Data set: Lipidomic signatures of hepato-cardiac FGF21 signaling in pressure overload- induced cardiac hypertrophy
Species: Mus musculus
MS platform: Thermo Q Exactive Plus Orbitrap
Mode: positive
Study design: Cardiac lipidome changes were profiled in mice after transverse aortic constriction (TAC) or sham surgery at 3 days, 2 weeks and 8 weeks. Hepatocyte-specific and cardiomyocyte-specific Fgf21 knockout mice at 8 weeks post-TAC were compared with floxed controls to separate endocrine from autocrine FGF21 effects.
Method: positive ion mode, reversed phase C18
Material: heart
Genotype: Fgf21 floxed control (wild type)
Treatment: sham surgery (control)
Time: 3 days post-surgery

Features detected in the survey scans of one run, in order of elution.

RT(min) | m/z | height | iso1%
7.43 | 778.574 | 7.6e4 | -
7.45 | 171.149 | 5.4e5 | -
7.45 | 186.058 | 4.2e5 | -
7.45 | 791.525 | 2.6e5 | -
7.45 | 152.070 | 1.3e5 | -
7.45 | 465.331 | 1.0e5 | -
7.45 | 795.570 | 1.0e5 | -
7.45 | 1479.114 | 7.5e4 | -
7.47 | 702.492 | 7.4e5 | 54
7.47 | 164.143 | 3.8e5 | -
7.47 | 195.122 | 1.8e5 | -
7.48 | 494.881 | 2.2e5 | 58
7.48 | 929.155 | 1.3e5 | 81
7.48 | 558.718 | 1.3e5 | -
7.48 | 862.622 | 9.7e4 | -
7.48 | 496.420 | 7.9e4 | -
7.49 | 816.551 | 6.1e5 | 47
7.49 | 889.579 | 4.0e5 | 52
7.49 | 468.663 | 3.2e5 | 84
7.49 | 830.545 | 2.2e5 | -
7.49 | 158.154 | 1.6e5 | -
7.49 | 465.081 | 1.3e5 | -
7.49 | 396.331 | 1.1e5 | -
7.49 | 925.699 | 1.0e5 | -
7.49 | 156.138 | 9.5e4 | -
7.49 | 988.754 | 9.2e4 | 64
7.49 | 162.127 | 8.1e4 | -
7.49 | 895.511 | 7.3e4 | -
7.49 | 416.373 | 7.1e4 | -
7.49 | 911.560 | 6.7e4 | -
7.49 | 376.269 | 6.6e4 | -
7.51 | 629.550 | 1.7e6 | 44
7.51 | 850.642 | 9.8e5 | 52
7.51 | 906.605 | 8.3e5 | 60
7.51 | 702.994 | 6.6e5 | 61
7.51 | 619.438 | 2.4e5 | 126
7.51 | 867.658 | 1.4e5 | 47
7.51 | 735.495 | 1.3e5 | 41
7.51 | 616.463 | 1.2e5 | -
7.51 | 829.552 | 1.1e5 | -
7.51 | 464.830 | 1.1e5 | -
7.51 | 653.551 | 9.4e4 | -
7.51 | 172.152 | 7.5e4 | -
7.53 | 853.641 | 2.3e5 | -
7.53 | 1403.974 | 1.7e5 | 115
7.53 | 760.530 | 1.2e5 | -
7.53 | 906.582 | 1.2e5 | 48
7.53 | 374.253 | 9.0e4 | -
7.53 | 810.500 | 7.1e4 | -
7.54 | 744.554 | 5.4e5 | 52
7.54 | 486.355 | 1.2e5 | -
7.54 | 831.549 | 9.8e4 | -
7.54 | 850.623 | 9.7e4 | 85
7.54 | 769.594 | 9.1e4 | -
7.54 | 800.517 | 6.7e4 | -
7.56 | 788.522 | 5.4e5 | 37
7.56 | 625.519 | 2.9e5 | 50
7.56 | 332.206 | 8.3e4 | -
7.56 | 700.528 | 7.8e4 | -
7.56 | 227.175 | 7.5e4 | -
7.58 | 552.462 | 1.5e5 | -
7.58 | 777.563 | 1.2e5 | -
7.58 | 854.644 | 1.1e5 | -
7.58 | 238.227 | 8.7e4 | -
7.58 | 416.300 | 6.7e4 | -
7.60 | 186.058 | 5.2e5 | -
7.60 | 856.580 | 1.5e5 | 49
7.60 | 1482.050 | 1.5e5 | 141
7.62 | 738.504 | 1.8e5 | -
7.62 | 526.431 | 1.3e5 | -
7.62 | 390.248 | 7.6e4 | -
7.65 | 575.502 | 3.0e5 | 38
7.65 | 519.714 | 2.4e5 | 59
7.65 | 572.436 | 1.4e5 | -
7.65 | 546.400 | 9.4e4 | -
7.65 | 406.279 | 8.7e4 | -
7.65 | 425.490 | 7.1e4 | -
7.65 | 420.318 | 7.0e4 | -
7.65 | 269.210 | 6.9e4 | -
7.67 | 790.539 | 1.9e6 | 51
7.67 | 866.636 | 4.6e5 | -
7.67 | 794.559 | 3.0e5 | -
7.67 | 730.512 | 2.0e5 | -
7.67 | 747.603 | 2.0e5 | -
7.67 | 445.367 | 1.7e5 | -
7.67 | 779.068 | 1.5e5 | -
7.67 | 172.189 | 1.5e5 | -
7.67 | 852.622 | 9.2e4 | -
7.67 | 348.325 | 8.2e4 | -
7.67 | 610.540 | 7.3e4 | -
7.70 | 184.073 | 1.5e6 | -
7.70 | 195.122 | 1.9e5 | -
7.70 | 726.581 | 1.2e5 | -
7.70 | 736.527 | 1.2e5 | -
7.70 | 747.855 | 9.5e4 | -
7.70 | 194.421 | 7.5e4 | -
7.70 | 192.520 | 7.0e4 | -
7.70 | 187.253 | 6.6e4 | -
7.72 | 607.508 | 1.7e6 | 42
7.72 | 692.559 | 1.6e6 | 42
7.72 | 835.630 | 1.6e6 | 70
7.72 | 849.646 | 1.1e6 | -
7.72 | 508.281 | 1.1e6 | 30
7.72 | 526.292 | 1.0e6 | 36
7.72 | 364.260 | 4.0e5 | 19
7.72 | 385.273 | 3.9e5 | 25
7.72 | 825.630 | 2.1e5 | -
7.72 | 641.551 | 2.1e5 | 49
7.72 | 704.579 | 2.0e5 | -
7.72 | 187.256 | 1.6e5 | -
7.72 | 863.663 | 1.5e5 | -
7.72 | 694.496 | 9.3e4 | -
7.72 | 704.560 | 9.0e4 | -
7.72 | 867.585 | 8.8e4 | -
7.72 | 267.158 | 8.4e4 | -
7.72 | 524.503 | 8.2e4 | -
7.72 | 155.106 | 8.0e4 | -
7.72 | 191.558 | 7.5e4 | -
7.72 | 337.273 | 6.8e4 | -
7.72 | 438.297 | 6.6e4 | -
7.74 | 656.524 | 4.6e5 | 56
7.74 | 279.158 | 2.2e5 | -
7.74 | 786.484 | 1.6e5 | -
7.74 | 606.509 | 1.5e5 | -
7.74 | 161.107 | 1.3e5 | -
7.74 | 763.546 | 1.3e5 | -
7.74 | 731.518 | 1.1e5 | -
7.74 | 487.506 | 7.5e4 | -
7.75 | 867.639 | 2.1e5 | -
7.75 | 1494.087 | 1.9e5 | 92
7.75 | 910.630 | 1.5e5 | -
7.75 | 389.396 | 1.3e5 | -
7.75 | 849.627 | 1.2e5 | -
7.75 | 660.489 | 1.0e5 | -
7.75 | 328.196 | 8.8e4 | -
7.75 | 300.144 | 8.4e4 | -
7.75 | 402.248 | 7.9e4 | -
7.75 | 304.175 | 7.6e4 | -
7.75 | 206.102 | 7.3e4 | -
7.75 | 384.274 | 7.3e4 | -
7.75 | 209.117 | 7.1e4 | -
7.77 | 770.508 | 1.9e6 | 42
7.77 | 843.584 | 2.6e5 | -
7.77 | 1492.062 | 2.2e5 | -
7.77 | 762.540 | 1.6e5 | -
7.77 | 167.118 | 1.5e5 | -
7.77 | 918.603 | 1.4e5 | 64
7.77 | 846.579 | 9.2e4 | -
7.77 | 256.263 | 8.2e4 | -
7.77 | 476.306 | 7.7e4 | -
7.77 | 244.190 | 7.0e4 | -
7.79 | 824.626 | 3.4e5 | -
7.79 | 826.555 | 1.6e5 | -
7.80 | 627.534 | 2.5e5 | 46
7.80 | 173.201 | 1.4e5 | -
7.80 | 516.331 | 1.0e5 | -
7.80 | 911.634 | 9.3e4 | -
7.80 | 927.677 | 8.4e4 | -
7.80 | 787.486 | 8.2e4 | -
7.81 | 860.615 | 7.9e5 | 53
7.81 | 1490.055 | 4.2e5 | 94
7.81 | 239.148 | 1.9e5 | -
7.81 | 222.112 | 1.3e5 | -
7.81 | 578.521 | 7.7e4 | -
7.81 | 181.122 | 7.3e4 | -
7.81 | 282.278 | 7.2e4 | -
7.83 | 865.642 | 1.8e5 | -
7.83 | 305.302 | 1.2e5 | -
7.83 | 871.616 | 1.1e5 | 73
7.83 | 913.663 | 9.9e4 | 74
7.83 | 318.315 | 8.7e4 | -
7.83 | 330.263 | 6.9e4 | -
7.85 | 171.149 | 6.2e5 | -
7.85 | 800.518 | 4.4e5 | 50
7.85 | 637.519 | 2.5e5 | 43
7.85 | 788.558 | 1.4e5 | -
7.85 | 230.247 | 1.3e5 | -
7.85 | 879.657 | 1.2e5 | -
7.85 | 468.389 | 1.1e5 | -
7.85 | 226.180 | 1.0e5 | -
7.85 | 430.316 | 6.7e4 | -
7.86 | 682.540 | 1.3e5 | 51
7.86 | 886.634 | 7.1e4 | -
7.89 | 338.341 | 2.1e5 | 21
7.89 | 401.043 | 1.3e5 | 50
7.89 | 852.649 | 9.5e4 | -
7.89 | 829.641 | 9.2e4 | -
7.89 | 329.004 | 9.1e4 | -
7.89 | 831.459 | 8.2e4 | -
7.89 | 500.370 | 8.0e4 | -
7.89 | 757.530 | 7.8e4 | -
7.89 | 227.175 | 6.8e4 | -
7.89 | 238.143 | 6.7e4 | -
7.91 | 162.076 | 1.9e5 | -
7.91 | 601.518 | 1.3e5 | 55
7.91 | 362.216 | 1.0e5 | -
7.91 | 183.101 | 9.4e4 | -
7.91 | 158.096 | 9.2e4 | -
7.93 | 633.524 | 5.6e5 | 54
7.93 | 814.556 | 4.2e5 | 54
7.93 | 630.509 | 4.0e5 | 35
7.93 | 854.637 | 3.7e5 | 50
7.93 | 534.389 | 3.6e5 | 86
7.93 | 153.138 | 1.8e5 | -
7.93 | 818.566 | 1.8e5 | 64
7.93 | 222.148 | 1.1e5 | -
7.93 | 817.623 | 8.8e4 | -
7.93 | 875.643 | 8.7e4 | -
7.93 | 330.336 | 8.3e4 | -
7.93 | 788.615 | 7.5e4 | -
7.93 | 416.248 | 7.1e4 | -
7.93 | 284.330 | 7.0e4 | -
7.95 | 224.128 | 1.7e6 | -
7.95 | 861.647 | 9.1e5 | 56
7.95 | 875.663 | 4.9e5 | 69
7.95 | 801.080 | 4.1e5 | 72
7.95 | 812.498 | 2.5e5 | 48
7.95 | 736.529 | 1.6e5 | 44
7.95 | 388.253 | 1.5e5 | -
7.95 | 283.174 | 1.3e5 | -
7.95 | 390.276 | 9.7e4 | -
7.95 | 302.305 | 9.1e4 | -
7.95 | 865.624 | 7.9e4 | -
7.95 | 478.389 | 6.9e4 | -
7.98 | 804.554 | 1.1e6 | 50
7.98 | 838.559 | 3.5e5 | 49
7.98 | 502.315 | 1.8e5 | 26
7.98 | 355.283 | 7.8e4 | -
7.98 | 416.300 | 7.7e4 | -
7.98 | 290.159 | 7.3e4 | -
7.98 | 390.284 | 7.2e4 | -
7.98 | 164.107 | 6.7e4 | -
7.98 | 416.264 | 6.7e4 | -
8.00 | 718.575 | 1.3e6 | 41
8.00 | 740.604 | 5.3e5 | 50
8.00 | 194.117 | 5.1e5 | -
8.00 | 152.107 | 1.6e5 | -
8.00 | 176.128 | 1.0e5 | -
8.00 | 840.621 | 9.9e4 | 61
8.00 | 156.138 | 9.4e4 | -
8.01 | 354.284 | 2.9e5 | -
8.01 | 844.619 | 1.4e5 | 50
8.01 | 818.507 | 1.2e5 | 58
8.01 | 1209.783 | 1.2e5 | 79
8.01 | 432.295 | 1.1e5 | -
8.01 | 474.284 | 1.0e5 | -
8.01 | 334.222 | 8.7e4 | -
8.01 | 358.367 | 7.7e4 | -
8.02 | 169.170 | 9.6e5 | -
8.02 | 164.143 | 4.4e5 | 14
8.02 | 368.424 | 2.5e5 | -
8.02 | 225.131 | 2.4e5 | -
8.02 | 528.410 | 1.6e5 | -
8.02 | 300.201 | 1.4e5 | -
8.02 | 868.654 | 1.3e5 | 76
8.02 | 388.269 | 1.1e5 | -
8.02 | 402.284 | 1.1e5 | -
8.02 | 418.279 | 9.8e4 | -
8.02 | 366.248 | 9.3e4 | -
8.02 | 434.274 | 7.4e4 | -
8.02 | 242.259 | 7.0e4 | -
8.04 | 864.621 | 1.5e5 | -
8.04 | 318.190 | 1.3e5 | -
8.04 | 364.232 | 1.1e5 | -
8.04 | 880.654 | 1.0e5 | -
8.04 | 448.290 | 9.5e4 | -
8.04 | 352.232 | 8.5e4 | -
8.04 | 462.305 | 8.0e4 | -
8.04 | 302.195 | 7.9e4 | -
8.04 | 699.157 | 7.1e4 | -
8.05 | 274.273 | 3.1e5 | -
8.05 | 290.268 | 1.3e5 | -
8.05 | 392.263 | 1.0e5 | -
8.05 | 476.321 | 7.3e4 | -
8.05 | 376.269 | 7.1e4 | -
8.06 | 186.058 | 6.1e5 | -
8.06 | 591.534 | 2.9e5 | 46
8.06 | 374.253 | 1.2e5 | -
8.06 | 346.222 | 1.1e5 | -
8.06 | 360.237 | 1.1e5 | -
8.06 | 390.248 | 9.7e4 | -
8.06 | 229.227 | 9.1e4 | -
8.08 | 167.154 | 1.3e6 | -
8.08 | 240.243 | 1.5e5 | -
8.08 | 844.582 | 1.3e5 | 41
8.08 | 780.575 | 1.2e5 | 54
8.08 | 180.138 | 1.1e5 | -
8.08 | 769.547 | 9.6e4 | -
8.08 | 840.587 | 7.6e4 | -
8.08 | 327.007 | 7.6e4 | -
8.08 | 420.295 | 6.8e4 | -
8.11 | 171.185 | 9.9e5 | -
8.11 | 460.268 | 1.2e5 | -
8.11 | 242.284 | 1.1e5 | -
8.11 | 332.206 | 1.1e5 | -
8.11 | 376.232 | 9.8e4 | -
8.11 | 446.311 | 9.7e4 | -
8.11 | 320.206 | 9.0e4 | -
8.11 | 837.647 | 8.8e4 | 76
8.11 | 362.253 | 8.2e4 | -
8.11 | 425.490 | 7.9e4 | -
8.11 | 316.211 | 7.2e4 | -
8.11 | 422.274 | 7.1e4 | -
8.11 | 609.524 | 7.1e4 | -
8.12 | 706.541 | 1.2e6 | 44
8.12 | 772.527 | 6.0e5 | 52
8.12 | 178.122 | 1.8e5 | -
8.12 | 214.227 | 1.2e5 | -
8.12 | 805.642 | 1.1e5 | 56
8.12 | 406.279 | 1.1e5 | -
8.12 | 727.470 | 7.0e4 | -
8.12 | 473.264 | 6.7e4 | -
8.13 | 458.375 | 2.6e5 | 28
8.13 | 719.606 | 2.1e5 | 44
8.13 | 826.643 | 2.1e5 | 58
8.13 | 828.551 | 1.9e5 | 48
8.13 | 711.496 | 1.7e5 | 55
8.13 | 848.614 | 1.5e5 | -
8.13 | 748.590 | 1.3e5 | -
8.13 | 378.248 | 9.1e4 | -
8.13 | 781.555 | 9.1e4 | -
8.13 | 430.388 | 7.9e4 | -
8.16 | 764.557 | 5.1e5 | 49
8.16 | 800.628 | 3.1e5 | 43
8.16 | 424.487 | 2.0e5 | -
8.16 | 404.264 | 1.2e5 | -
8.16 | 348.237 | 9.8e4 | -
8.16 | 208.133 | 9.5e4 | -
8.16 | 386.253 | 7.0e4 | -
8.16 | 225.209 | 6.6e4 | -
8.16 | 180.102 | 6.6e4 | -
8.17 | 788.520 | 4.6e5 | 46
8.17 | 637.480 | 1.1e5 | -
8.17 | 660.557 | 1.1e5 | 44
8.17 | 486.355 | 1.0e5 | -
8.19 | 632.525 | 6.4e5 | 42
8.19 | 849.617 | 8.8e4 | -
8.19 | 810.502 | 7.4e4 | -
8.20 | 921.668 | 2.4e5 | 59
8.20 | 830.638 | 2.0e5 | 38
8.20 | 826.573 | 1.8e5 | 47
8.20 | 935.684 | 1.7e5 | 60
8.20 | 893.636 | 1.6e5 | 53
8.20 | 879.621 | 1.5e5 | 53
8.20 | 655.566 | 1.1e5 | 46
8.20 | 344.242 | 7.8e4 | -
8.20 | 625.519 | 7.4e4 | -
8.20 | 284.206 | 7.0e4 | -
8.20 | 684.556 | 7.0e4 | -
8.22 | 852.658 | 2.8e5 | 50
8.22 | 656.525 | 1.7e5 | 40
8.22 | 258.279 | 8.8e4 | -
8.22 | 853.642 | 8.2e4 | -
8.23 | 629.550 | 1.6e5 | 47
8.23 | 582.509 | 6.7e4 | -
8.26 | 798.541 | 1.2e5 | 49
8.26 | 535.876 | 1.2e5 | -
8.26 | 832.563 | 1.0e5 | -
8.26 | 372.222 | 9.0e4 | -
8.28 | 746.510 | 3.3e5 | 41
8.29 | 892.653 | 1.2e6 | 61
8.29 | 779.614 | 5.0e5 | 46
8.29 | 390.310 | 4.2e5 | 42
8.29 | 872.554 | 4.0e5 | 55
8.29 | 385.273 | 3.2e5 | -
8.29 | 878.637 | 2.1e5 | -
8.29 | 584.298 | 1.9e5 | -
8.29 | 851.589 | 1.6e5 | -
8.29 | 709.500 | 1.3e5 | -
8.29 | 674.511 | 1.2e5 | -
8.29 | 761.591 | 1.2e5 | -
8.29 | 714.501 | 1.1e5 | -
8.29 | 659.544 | 9.7e4 | -
8.29 | 153.091 | 8.6e4 | -
8.31 | 732.556 | 1.6e6 | 48
8.31 | 800.559 | 9.7e5 | 47
8.31 | 806.607 | 8.3e5 | 63
8.31 | 688.565 | 1.4e5 | -
8.34 | 798.601 | 1.4e6 | 54
8.34 | 208.771 | 5.9e5 | -
8.34 | 502.292 | 1.7e5 | -
8.39 | 209.024 | 4.6e5 | -
8.39 | 208.522 | 3.2e5 | -
8.41 | 833.604 | 9.1e5 | -
8.41 | 835.385 | 8.3e5 | -
8.41 | 833.801 | 8.1e5 | -
8.41 | 833.580 | 4.4e5 | -
8.41 | 195.139 | 2.2e5 | -
8.42 | 833.817 | 4.7e5 | 145
8.42 | 226.120 | 3.0e5 | -
8.44 | 208.771 | 1.2e6 | -
8.45 | 819.612 | 4.3e5 | -
8.47 | 794.562 | 9.8e5 | -
8.51 | 768.552 | 1.1e6 | 44
8.51 | 780.591 | 4.1e5 | -
8.51 | 388.253 | 1.7e5 | -
8.51 | 195.658 | 1.3e5 | -
8.54 | 354.284 | 3.1e5 | -
8.54 | 1465.165 | 3.0e5 | 94
8.54 | 385.273 | 2.0e5 | -
